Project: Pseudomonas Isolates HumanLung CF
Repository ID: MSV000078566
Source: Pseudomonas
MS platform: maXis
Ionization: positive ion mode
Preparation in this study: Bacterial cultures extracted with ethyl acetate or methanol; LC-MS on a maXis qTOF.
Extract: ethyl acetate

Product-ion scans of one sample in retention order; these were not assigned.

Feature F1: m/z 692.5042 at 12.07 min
	ion 690.5187: 5
	ion 555.6316: 4
	ion 553.5074: 14
	ion 552.5073: 51
	ion 551.5019: 100
	ion 550.4913: 7
	ion 549.4839: 7
	ion 543.3447: 4
	ion 498.4749: 4
	ion 449.3368: 4
	ion 436.2711: 4
	ion 329.9341: 4
	ion 314.2761: 4
	ion 311.2904: 5
	ion 283.2788: 5
	ion 282.2802: 5
	ion 268.1732: 4
	ion 239.2368: 12

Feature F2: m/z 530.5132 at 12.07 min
	ion 527.4218: 64
	ion 527.3174: 100
	ion 527.2731: 76
	ion 523.4854: 66
	ion 459.2905: 82
	ion 445.2423: 69
	ion 443.3382: 78
	ion 417.1499: 64
	ion 414.8570: 70
	ion 392.8940: 67
	ion 371.1064: 75
	ion 359.2021: 66
	ion 349.1257: 72
	ion 333.7217: 70
	ion 332.9407: 64
	ion 238.2497: 64
	ion 215.1908: 66
	ion 170.0902: 75

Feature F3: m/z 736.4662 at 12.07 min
	ion 734.5727: 26
	ion 603.5138: 21
	ion 599.5086: 37
	ion 598.4749: 26
	ion 597.4998: 30
	ion 578.5173: 21
	ion 577.5156: 80
	ion 575.5018: 37
	ion 480.2404: 100
	ion 415.2224: 83
	ion 301.2128: 27
	ion 301.1806: 23
	ion 185.9911: 32
	ion 184.0724: 53
	ion 167.9797: 38
	ion 164.0090: 72
	ion 120.9655: 43
	ion 111.1155: 31

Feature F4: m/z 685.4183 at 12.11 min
	ion 683.4343: 100
	ion 682.6568: 4
	ion 682.4073: 6
	ion 665.4813: 5
	ion 651.1026: 4
	ion 613.3389: 5
	ion 549.4842: 5
	ion 503.2972: 5
	ion 430.0903: 5
	ion 429.0862: 5
	ion 341.0124: 5
	ion 321.1526: 4
	ion 289.1615: 5
	ion 280.2647: 4
	ion 264.1696: 4
	ion 228.8057: 4
	ion 179.0435: 4
	ion 164.0080: 6

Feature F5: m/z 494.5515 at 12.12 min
	ion 492.5175: 38
	ion 492.2976: 100
	ion 485.8413: 51
	ion 477.4658: 32
	ion 474.0372: 34
	ion 463.2729: 56
	ion 455.3162: 41
	ion 450.0410: 35
	ion 445.8004: 35
	ion 409.1640: 46
	ion 377.1098: 31
	ion 373.1865: 32
	ion 372.3682: 32
	ion 340.9573: 36
	ion 256.2728: 34
	ion 246.1112: 36
	ion 226.9587: 41
	ion 189.0929: 31

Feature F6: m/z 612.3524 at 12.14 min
	ion 610.3521: 100
	ion 609.3973: 12
	ion 609.3489: 15
	ion 566.5748: 12
	ion 565.5660: 25
	ion 438.2872: 16
	ion 434.2202: 15
	ion 371.2508: 17
	ion 337.1435: 16
	ion 300.0696: 11
	ion 282.2771: 12
	ion 241.1190: 27
	ion 240.1133: 43
	ion 231.0948: 11
	ion 226.0979: 13
	ion 210.1002: 25
	ion 195.0920: 16
	ion 108.0783: 17

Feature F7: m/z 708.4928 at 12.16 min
	ion 666.4622: 10
	ion 665.4617: 14
	ion 664.4556: 69
	ion 663.4531: 79
	ion 610.4456: 7
	ion 609.3879: 6
	ion 608.3951: 10
	ion 607.3891: 21
	ion 563.5042: 6
	ion 552.3283: 44
	ion 551.3284: 52
	ion 497.2687: 9
	ion 496.2719: 31
	ion 495.2667: 100
	ion 440.2071: 12
	ion 439.2025: 40
	ion 383.1458: 8
	ion 237.7709: 6

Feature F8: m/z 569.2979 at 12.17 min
	ion 567.5909: 30
	ion 567.4498: 40
	ion 567.3277: 33
	ion 567.2676: 27
	ion 566.5333: 27
	ion 565.4161: 28
	ion 531.5197: 34
	ion 530.5200: 100
	ion 501.3179: 30
	ion 430.9196: 39
	ion 379.3663: 33
	ion 312.2935: 46
	ion 311.2921: 66
	ion 304.2792: 29
	ion 295.2604: 29
	ion 226.9460: 33
	ion 143.0829: 27
	ion 111.8614: 30

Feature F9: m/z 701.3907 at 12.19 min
	ion 699.6256: 60
	ion 699.5656: 66
	ion 699.4802: 60
	ion 699.4042: 100
	ion 685.4196: 67
	ion 656.7044: 57
	ion 562.4761: 68
	ion 561.4813: 46
	ion 547.5139: 49
	ion 503.9580: 46
	ion 352.2403: 45
	ion 351.0500: 45
	ion 338.8589: 45
	ion 311.2951: 45
	ion 310.3164: 45
	ion 196.0814: 46
	ion 164.0081: 48
	ion 94.0664: 45

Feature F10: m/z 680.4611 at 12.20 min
	ion 678.4835: 6
	ion 665.4550: 13
	ion 664.4554: 60
	ion 663.4526: 100
	ion 613.3370: 5
	ion 608.3943: 7
	ion 607.3958: 16
	ion 552.3277: 8
	ion 551.3281: 49
	ion 510.2084: 5
	ion 497.2744: 10
	ion 496.2691: 33
	ion 495.2654: 78
	ion 441.2055: 6
	ion 440.2047: 8
	ion 439.2021: 33
	ion 384.1492: 4
	ion 383.1403: 8

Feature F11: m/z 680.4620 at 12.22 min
	ion 678.4760: 4
	ion 665.4557: 10
	ion 664.4552: 43
	ion 663.4508: 100
	ion 608.3932: 5
	ion 607.3907: 11
	ion 552.3334: 8
	ion 551.3242: 25
	ion 497.2764: 4
	ion 496.2665: 23
	ion 495.2654: 69
	ion 440.2057: 7
	ion 439.2009: 34
	ion 383.1413: 8
	ion 363.1731: 4

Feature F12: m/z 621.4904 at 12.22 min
	ion 619.4613: 100
	ion 619.4105: 57
	ion 616.3726: 16
	ion 579.0177: 13
	ion 552.8948: 15
	ion 551.3145: 18
	ion 514.5363: 13
	ion 502.2839: 14
	ion 495.2675: 24
	ion 474.4137: 14
	ion 450.1588: 13
	ion 378.7456: 15
	ion 315.2003: 20
	ion 313.0280: 14
	ion 287.1718: 17
	ion 283.2570: 21
	ion 270.9790: 13
	ion 199.0542: 14

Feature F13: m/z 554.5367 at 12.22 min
	ion 552.4699: 28
	ion 552.3597: 23
	ion 552.2604: 12
	ion 551.6360: 26
	ion 551.4651: 21
	ion 551.3560: 33
	ion 510.5540: 16
	ion 509.5477: 33
	ion 508.5407: 100
	ion 417.3645: 10
	ion 311.2927: 23
	ion 303.1469: 12
	ion 298.3064: 11
	ion 283.2624: 21
	ion 270.3068: 12
	ion 270.2765: 17
	ion 239.9198: 10
	ion 186.1194: 13

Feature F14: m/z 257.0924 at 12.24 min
	ion 255.1511: 40
	ion 240.1638: 54
	ion 239.1473: 100
	ion 230.0777: 50
	ion 229.1551: 68
	ion 222.1136: 57
	ion 220.1696: 58
	ion 195.1048: 61
	ion 188.0711: 56
	ion 187.0505: 67
	ion 181.0862: 63
	ion 176.0662: 68
	ion 175.0709: 60
	ion 171.1011: 63
	ion 133.0750: 71
	ion 125.0602: 64
	ion 102.1347: 50

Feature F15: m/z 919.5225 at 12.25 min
	ion 851.6855: 5
	ion 762.4943: 4
	ion 686.4274: 5
	ion 685.4297: 14
	ion 589.6145: 4
	ion 315.0967: 6
	ion 261.1686: 9
	ion 261.1330: 17
	ion 261.0971: 5
	ion 260.1662: 39
	ion 259.1127: 11
	ion 259.0795: 25
	ion 258.1465: 7
	ion 258.1024: 13
	ion 257.0997: 100
	ion 255.1244: 8
	ion 226.9482: 5
	ion 154.0751: 4

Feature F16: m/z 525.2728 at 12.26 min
	ion 523.7631: 22
	ion 523.5950: 95
	ion 523.4141: 26
	ion 523.2863: 41
	ion 523.2526: 36
	ion 522.5961: 100
	ion 507.4396: 21
	ion 487.0222: 21
	ion 485.3024: 25
	ion 455.2613: 23
	ion 449.2903: 26
	ion 440.9784: 20
	ion 420.9011: 26
	ion 406.4981: 20
	ion 358.0038: 28
	ion 355.2383: 23
	ion 308.7275: 27
	ion 273.0568: 21

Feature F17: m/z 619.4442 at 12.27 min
	ion 617.5170: 79
	ion 617.4666: 95
	ion 617.3415: 100
	ion 617.3014: 74
	ion 616.3336: 70
	ion 607.3857: 70
	ion 506.3421: 67
	ion 493.2819: 64
	ion 492.3058: 64
	ion 485.7847: 66
	ion 478.2926: 80
	ion 439.2085: 64
	ion 282.9026: 67
	ion 265.9556: 92
	ion 247.0706: 67
	ion 245.0668: 64
	ion 217.9814: 63
	ion 214.1471: 80

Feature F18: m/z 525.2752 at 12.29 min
	ion 523.5927: 64
	ion 523.4370: 30
	ion 523.3495: 28
	ion 523.2802: 25
	ion 522.7363: 21
	ion 522.5972: 100
	ion 516.8953: 31
	ion 466.2884: 24
	ion 401.1118: 23
	ion 351.1171: 22
	ion 323.2741: 22
	ion 297.3526: 27
	ion 268.3032: 24
	ion 265.9552: 24
	ion 231.0957: 21
	ion 226.1287: 23
	ion 203.0521: 21
	ion 94.0698: 21

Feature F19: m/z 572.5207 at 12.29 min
	ion 570.5402: 48
	ion 570.3124: 58
	ion 569.4822: 25
	ion 569.3109: 100
	ion 531.5285: 74
	ion 530.5239: 75
	ion 528.4150: 22
	ion 506.5251: 19
	ion 451.1052: 21
	ion 442.3578: 20
	ion 382.1612: 21
	ion 327.1998: 20
	ion 311.3011: 47
	ion 279.0800: 19
	ion 252.2325: 19
	ion 231.9676: 18
	ion 227.2054: 18
	ion 158.9714: 20

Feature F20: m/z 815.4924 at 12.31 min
	ion 813.5338: 76
	ion 812.5386: 77
	ion 812.4549: 79
	ion 808.5416: 65
	ion 749.4846: 68
	ion 628.6793: 68
	ion 575.5035: 100
	ion 569.4861: 72
	ion 552.5064: 67
	ion 551.3518: 71
	ion 449.2008: 73
	ion 213.0794: 84
	ion 167.9789: 67
	ion 157.0853: 72
	ion 155.1263: 71
	ion 151.1260: 64
	ion 150.1279: 64
	ion 146.9811: 64

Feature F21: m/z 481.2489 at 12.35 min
	ion 479.3998: 79
	ion 479.2399: 33
	ion 478.7529: 27
	ion 478.3829: 25
	ion 478.2775: 22
	ion 470.6764: 25
	ion 467.1432: 23
	ion 465.3130: 29
	ion 453.3557: 23
	ion 444.3054: 26
	ion 441.2950: 100
	ion 419.3015: 26
	ion 284.9438: 22
	ion 247.1107: 23
	ion 226.2272: 28
	ion 217.1034: 25
	ion 193.1140: 26
	ion 111.1173: 26

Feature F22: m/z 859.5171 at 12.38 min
	ion 857.4691: 50
	ion 856.5959: 48
	ion 856.4541: 94
	ion 855.6702: 36
	ion 855.4546: 100
	ion 829.5471: 38
	ion 628.7883: 49
	ion 574.2961: 32
	ion 535.2121: 37
	ion 482.2504: 33
	ion 419.9288: 36
	ion 366.9389: 34
	ion 349.9913: 32
	ion 288.2108: 38
	ion 270.0090: 66
	ion 259.1136: 32
	ion 236.0030: 42
	ion 105.0730: 41

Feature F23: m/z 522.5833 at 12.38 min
	ion 520.3259: 69
	ion 519.7935: 58
	ion 519.3277: 100
	ion 506.5196: 63
	ion 460.8382: 49
	ion 391.3087: 55
	ion 371.1627: 56
	ion 351.1649: 49
	ion 332.2791: 57
	ion 312.3485: 59
	ion 298.3410: 55
	ion 275.0356: 48
	ion 270.3272: 62
	ion 265.9709: 48
	ion 224.8286: 58
	ion 176.0999: 47
	ion 165.0900: 51
	ion 122.0935: 46

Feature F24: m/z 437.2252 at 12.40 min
	ion 435.2714: 40
	ion 435.2318: 100
	ion 435.1884: 42
	ion 421.3124: 37
	ion 407.2234: 42
	ion 403.2940: 41
	ion 371.1629: 71
	ion 371.0709: 44
	ion 302.2304: 42
	ion 282.0959: 42
	ion 271.2278: 44
	ion 241.1695: 52
	ion 236.9884: 37
	ion 226.9550: 39
	ion 207.0979: 40
	ion 197.2251: 41
	ion 171.0746: 63
	ion 142.1604: 44

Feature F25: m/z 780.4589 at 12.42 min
	ion 777.6205: 33
	ion 575.5351: 30
	ion 575.5035: 29
	ion 566.2902: 49
	ion 546.3229: 29
	ion 536.2613: 29
	ion 511.3004: 25
	ion 491.2527: 54
	ion 490.2526: 100
	ion 454.2712: 25
	ion 435.1891: 52
	ion 434.1920: 85
	ion 378.1293: 33
	ion 376.2029: 57
	ion 335.9965: 27
	ion 165.0799: 38
	ion 146.9785: 36
	ion 122.0963: 45

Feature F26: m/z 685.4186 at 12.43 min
	ion 683.7719: 6
	ion 683.4335: 100
	ion 682.4302: 6
	ion 644.3849: 8
	ion 643.3813: 10
	ion 623.4564: 5
	ion 620.3898: 5
	ion 566.4415: 8
	ion 552.3331: 7
	ion 549.4901: 7
	ion 547.2664: 5
	ion 468.7960: 6
	ion 447.3302: 6
	ion 367.3471: 6
	ion 310.3055: 6
	ion 226.9490: 6
	ion 220.9314: 6
	ion 213.0096: 5

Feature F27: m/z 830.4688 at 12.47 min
	ion 827.6981: 11
	ion 827.6588: 10
	ion 826.6882: 9
	ion 764.5187: 21
	ion 763.5011: 48
	ion 762.5001: 100
	ion 727.4681: 9
	ion 480.2441: 11
	ion 457.2497: 9
	ion 441.2339: 9
	ion 424.9066: 10
	ion 415.2200: 13
	ion 288.9302: 10
	ion 281.0580: 10
	ion 185.9943: 13
	ion 184.0730: 10
	ion 173.0717: 11
	ion 167.9809: 12
